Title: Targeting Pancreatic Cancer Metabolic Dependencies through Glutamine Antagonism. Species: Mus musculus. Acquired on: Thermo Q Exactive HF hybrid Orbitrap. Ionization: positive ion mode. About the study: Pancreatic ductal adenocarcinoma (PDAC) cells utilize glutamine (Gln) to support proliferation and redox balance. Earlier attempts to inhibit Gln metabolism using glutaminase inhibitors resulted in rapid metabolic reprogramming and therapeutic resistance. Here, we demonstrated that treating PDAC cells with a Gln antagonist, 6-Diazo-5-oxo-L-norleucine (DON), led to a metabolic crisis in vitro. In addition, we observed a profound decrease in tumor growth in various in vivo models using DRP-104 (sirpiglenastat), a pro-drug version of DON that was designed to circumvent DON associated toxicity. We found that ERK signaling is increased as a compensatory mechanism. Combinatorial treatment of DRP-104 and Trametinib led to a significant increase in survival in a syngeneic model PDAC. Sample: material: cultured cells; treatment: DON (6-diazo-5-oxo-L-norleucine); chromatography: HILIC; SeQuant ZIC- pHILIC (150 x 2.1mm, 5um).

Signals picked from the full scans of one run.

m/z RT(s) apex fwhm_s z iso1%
121.999 8 6.0e4 6 - -
78.075 8 3.9e4 9 - -
163.123 9 1.4e5 5 - -
159.113 9 1.4e5 11 - -
180.138 9 1.0e5 7 - -
196.126 9 9.9e4 5 - -
121.979 9 9.7e4 8 - -
121.957 9 9.2e4 8 - -
122.001 9 8.0e4 6 - -
78.067 9 7.6e4 8 - -
78.078 9 7.2e4 9 - -
347.241 9 6.5e4 5 - -
121.977 9 6.3e4 4 - -
487.922 9 6.2e4 7 - -
120.081 9 6.2e4 8 - -
137.046 9 6.1e4 8 - -
169.076 9 6.0e4 5 - -
684.201 9 5.6e4 5 - -
121.981 9 5.4e4 8 - -
78.055 9 4.9e4 11 - -
147.055 9 4.2e4 5 - -
195.113 9 3.9e4 5 - -
139.119 9 3.8e4 8 - -
166.073 9 3.7e4 8 - -
151.096 11 2.5e5 11 - -
136.022 16 4.3e4 14 - -
170.096 18 1.3e5 24 - -
124.039 18 4.7e4 43 - -
102.055 19 5.0e4 18 - -
187.123 24 3.6e4 60 - -
103.956 27 9.0e4 48 - -
252.048 32 3.5e4 47 - -
173.165 41 4.3e4 117 - -
121.956 41 3.5e4 16 - -
142.086 45 5.8e4 128 - -
212.151 45 5.8e4 16 - -
193.095 45 5.0e4 103 - -
121.978 49 4.1e4 24 - -
212.040 51 4.4e4 11 - -
112.051 53 2.5e5 80 - -
212.152 58 5.0e4 13 - -
121.978 59 4.1e4 8 - -
212.038 61 5.8e4 20 - -
91.030 61 5.6e4 106 - -
103.956 62 8.2e4 11 - -
98.072 63 6.1e4 5 - -
110.071 63 4.4e4 5 - -
212.150 65 5.9e4 16 - -
121.980 70 3.9e4 11 - -
121.977 74 4.1e4 13 - -
147.984 79 7.1e4 121 - -
252.048 79 3.8e4 46 - -
105.954 81 4.5e4 121 - -
103.956 82 9.4e4 19 - -
226.180 85 8.2e4 117 - -
103.956 89 1.0e5 9 - -
121.977 92 4.3e4 14 - -
145.985 98 2.1e5 121 - -
251.054 98 4.9e4 108 - -
121.979 98 4.0e4 12 - -
81.045 100 6.7e4 126 - -
236.072 102 1.6e5 109 - -
212.034 102 6.8e4 111 - -
166.975 102 4.8e4 104 - -
252.048 103 4.3e4 31 - -
237.911 104 6.7e4 118 - -
335.129 104 3.8e4 68 - -
446.167 106 7.3e4 107 1 11
532.438 106 6.1e4 116 - -
212.150 106 5.5e4 9 - -
447.159 107 4.0e4 111 - -
121.978 107 3.8e4 12 - -
103.956 108 1.1e5 15 - -
405.198 116 7.5e4 112 1 21
461.137 116 4.5e4 76 - -
121.981 118 3.5e4 17 - -
103.956 119 9.7e4 12 - -
121.979 120 4.5e4 13 - -
206.025 126 1.6e5 71 - -
103.956 126 8.8e4 46 - -
157.170 126 3.8e4 65 - -
423.181 127 1.9e5 64 1 11
194.084 128 1.4e5 23 - -
815.696 128 9.6e4 16 1 45
193.134 128 7.5e4 141 - -
531.407 128 3.5e4 12 - -
169.072 130 4.3e4 76 - -
396.168 130 3.4e4 7 - -
336.179 130 3.4e4 7 - -
385.273 131 2.6e5 12 1 26
365.304 131 1.3e5 16 - -
367.320 131 1.1e5 22 - -
775.546 131 8.4e4 12 - -
766.558 131 7.4e4 6 - -
241.154 131 5.3e4 132 - -
852.558 131 4.9e4 8 - -
880.589 133 2.5e5 14 1 52
906.604 133 2.2e5 12 1 58
575.502 133 1.7e5 12 1 49
337.273 133 1.6e5 12 1 27
605.550 133 1.4e5 12 1 51
78.077 133 1.3e5 44 - -
878.573 133 1.3e5 16 - -
863.562 133 1.1e5 16 - -
363.289 133 9.7e4 12 - -
653.549 133 8.7e4 8 - -
313.175 133 8.3e4 180 - -
876.557 133 7.8e4 14 - -
257.149 133 7.5e4 126 - -
655.564 133 6.6e4 8 - -
854.573 133 4.4e4 8 - -
601.517 135 2.8e5 12 1 41
383.217 135 2.7e5 138 - -
902.573 135 2.2e5 14 1 45
538.518 135 1.7e5 34 1 51
599.502 135 1.5e5 14 - -
887.562 135 1.4e5 12 1 72
631.566 135 1.3e5 12 1 45
838.557 135 1.2e5 12 1 66
814.558 135 1.1e5 18 - -
812.542 135 8.6e4 12 - -
387.288 135 8.4e4 8 - -
885.546 135 7.4e4 12 - -
734.495 135 7.2e4 7 - -
589.553 135 7.1e4 11 - -
648.629 135 6.8e4 21 - -
613.556 135 6.5e4 8 - -
930.605 135 5.9e4 12 - -
549.486 135 5.7e4 9 - -
325.273 135 5.4e4 11 - -
361.273 135 5.4e4 13 - -
121.959 136 2.8e5 10 - -
122.003 136 2.8e5 10 - -
799.639 136 2.5e5 31 - -
800.614 136 2.4e5 65 1 59
78.067 136 2.4e5 18 - -
807.570 136 2.3e5 31 - -
720.551 136 1.9e5 48 - -
812.669 136 1.9e5 61 - -
838.630 136 1.9e5 58 - -
487.925 136 1.8e5 14 - -
802.666 136 1.7e5 38 1 48
487.296 136 1.5e5 20 - -
654.330 136 1.4e5 12 - -
840.645 136 1.4e5 50 - -
664.526 136 1.1e5 45 - -
885.365 136 1.0e5 14 1 57
824.650 136 1.0e5 57 - -
823.637 136 9.6e4 29 - -
902.392 136 9.1e4 12 - -
612.556 136 9.0e4 7 - -
611.538 136 8.9e4 22 - -
816.571 136 8.0e4 10 - -
618.566 136 7.9e4 21 - -
707.575 136 7.0e4 29 - -
86.097 138 2.6e5 141 - -
702.211 138 2.5e5 14 1 63
78.055 138 2.2e5 12 - -
78.067 138 2.0e5 18 - -
554.175 138 1.8e5 14 - -
355.069 138 1.7e5 14 - -
759.607 138 1.6e5 8 - -
71.086 138 1.5e5 10 - -
520.508 138 1.4e5 36 - -
689.557 138 1.2e5 31 - -
694.564 138 9.0e4 27 - -
749.530 138 8.8e4 22 - -
826.666 138 7.7e4 18 - -
637.304 138 7.6e4 10 - -
78.052 138 6.6e4 25 - -
673.615 138 6.2e4 10 - -
755.577 138 5.8e4 12 - -
678.541 138 5.7e4 16 - -
121.955 138 4.1e4 12 - -
664.455 140 2.3e5 25 - -
420.331 140 2.3e5 22 - -
78.076 140 2.2e5 8 - -
776.230 140 2.1e5 16 1 60
223.063 140 1.9e5 25 - -
344.075 140 1.6e5 16 - -
756.588 140 1.3e5 59 1 44
583.528 140 1.1e5 56 - -
630.191 140 1.0e5 12 - -
445.119 140 9.0e4 18 - -
419.315 140 8.2e4 16 - -
749.586 140 6.7e4 14 - -
121.978 142 2.8e5 8 - -
78.054 142 2.0e5 10 - -
708.543 142 2.0e5 47 - -
706.572 142 1.5e5 58 - -
736.574 142 1.5e5 45 - -
121.974 142 1.3e5 33 - -
467.117 142 1.3e5 14 - -
368.388 142 1.1e5 22 - -
389.268 142 1.1e5 22 - -
403.232 142 1.0e5 12 - -
388.341 142 9.7e4 40 - -
78.064 142 8.2e4 16 - -
285.242 142 7.7e4 45 - -
121.995 142 6.5e4 12 - -
